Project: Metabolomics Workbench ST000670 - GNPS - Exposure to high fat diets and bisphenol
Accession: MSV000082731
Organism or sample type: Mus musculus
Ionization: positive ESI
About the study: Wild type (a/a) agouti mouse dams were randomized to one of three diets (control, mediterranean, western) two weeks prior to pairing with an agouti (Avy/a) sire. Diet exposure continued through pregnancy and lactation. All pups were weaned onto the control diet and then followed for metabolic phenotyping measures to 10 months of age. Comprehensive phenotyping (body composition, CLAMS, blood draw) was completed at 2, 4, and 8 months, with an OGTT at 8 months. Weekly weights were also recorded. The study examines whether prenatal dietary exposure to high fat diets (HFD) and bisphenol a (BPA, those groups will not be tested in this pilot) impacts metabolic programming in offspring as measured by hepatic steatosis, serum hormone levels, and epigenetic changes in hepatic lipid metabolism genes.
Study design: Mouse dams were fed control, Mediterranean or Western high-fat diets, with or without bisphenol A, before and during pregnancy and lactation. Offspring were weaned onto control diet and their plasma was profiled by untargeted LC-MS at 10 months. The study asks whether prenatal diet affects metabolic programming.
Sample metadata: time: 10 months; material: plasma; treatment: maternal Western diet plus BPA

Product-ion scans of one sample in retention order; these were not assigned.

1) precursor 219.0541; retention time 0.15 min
71.9520[21%]
98.9746[100%]
116.9863[63%]
134.9939[24%]
149.0116[6%]
153.0146[31%]
159.0334[4%]
177.0116[7%]
177.0423[49%]
195.0191[64%]
195.0530[69%]
195.9968[8%]
203.1435[12%]

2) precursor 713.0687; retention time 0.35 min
177.0323[13%]
179.0293[15%]
283.0326[8%]
285.0298[20%]
287.0269[11%]
336.0334[28%]
338.0307[100%]
340.0276[83%]
342.0241[16%]
391.0305[13%]
393.0272[15%]
444.0304[27%]
446.0276[46%]
448.0243[18%]
497.0309[10%]
499.0274[27%]
501.0242[16%]
660.0249[5%]

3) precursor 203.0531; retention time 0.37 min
104.9898[3%]
120.9661[100%]
203.0526[36%]

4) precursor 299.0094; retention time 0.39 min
116.8926[55%]
118.8881[13%]
129.0559[34%]
130.9371[31%]
135.0023[100%]
135.0819[34%]
138.9392[14%]
165.0690[13%]
166.9469[23%]
176.0084[34%]
186.9981[16%]
217.0049[13%]
225.1236[13%]
243.0626[12%]
258.0031[42%]
258.0626[14%]
258.1075[24%]
258.2106[14%]

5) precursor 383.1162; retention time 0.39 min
112.8954[2%]
120.9657[9%]
136.9397[100%]
202.9686[29%]
218.9429[61%]
284.8057[2%]
284.9721[45%]
300.9458[79%]

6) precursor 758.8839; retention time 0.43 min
136.9399[32%]
218.9442[49%]
234.9177[24%]
300.9451[61%]
316.9210[68%]
318.9197[29%]
340.8796[25%]
398.9234[44%]
480.9251[56%]
496.9005[33%]
498.8965[24%]
562.9232[29%]
578.9062[100%]
580.9023[43%]
660.8999[34%]
662.9103[45%]
678.8760[21%]
758.8817[84%]

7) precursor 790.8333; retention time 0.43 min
218.9415[46%]
234.9169[36%]
300.9448[83%]
316.9199[100%]
332.8934[36%]
398.9267[35%]
414.9003[47%]
480.9269[56%]
496.8998[56%]
512.8707[28%]
562.9226[25%]
578.9065[75%]
580.9003[24%]
594.8779[41%]
610.8528[33%]
660.8994[25%]
758.8811[63%]
790.8348[49%]

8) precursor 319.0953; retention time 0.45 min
94.9304[5%]
136.9396[22%]
138.9384[24%]
160.9027[5%]
176.8763[3%]
218.9435[22%]
220.9424[9%]
234.9163[9%]
236.9209[7%]
255.0209[1%]
274.9109[8%]
295.0123[4%]
295.1349[1%]
316.9185[6%]
317.0893[5%]
317.1349[5%]
317.1844[2%]
319.0941[100%]

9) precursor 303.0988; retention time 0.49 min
94.9297[10%]
112.8973[4%]
136.9388[9%]
138.9378[40%]
160.9011[7%]
160.9610[6%]
220.9409[13%]
220.9531[9%]
258.9333[4%]
276.9004[12%]
277.0815[100%]
303.0982[50%]

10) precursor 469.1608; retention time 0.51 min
442.9642[3%]
450.1518[5%]
453.1675[100%]
453.2000[2%]
463.2685[35%]
467.1445[5%]
467.1703[4%]
469.1552[46%]

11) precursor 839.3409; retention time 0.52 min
425.1358[52%]
453.1670[100%]
839.3389[13%]

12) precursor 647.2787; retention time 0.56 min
233.0773[7%]
409.1611[21%]
415.2131[2%]
425.1320[3%]
437.1920[9%]
439.2015[4%]
453.1674[16%]
455.1694[5%]
519.6329[2%]
521.3077[100%]
587.0413[2%]
647.2821[3%]
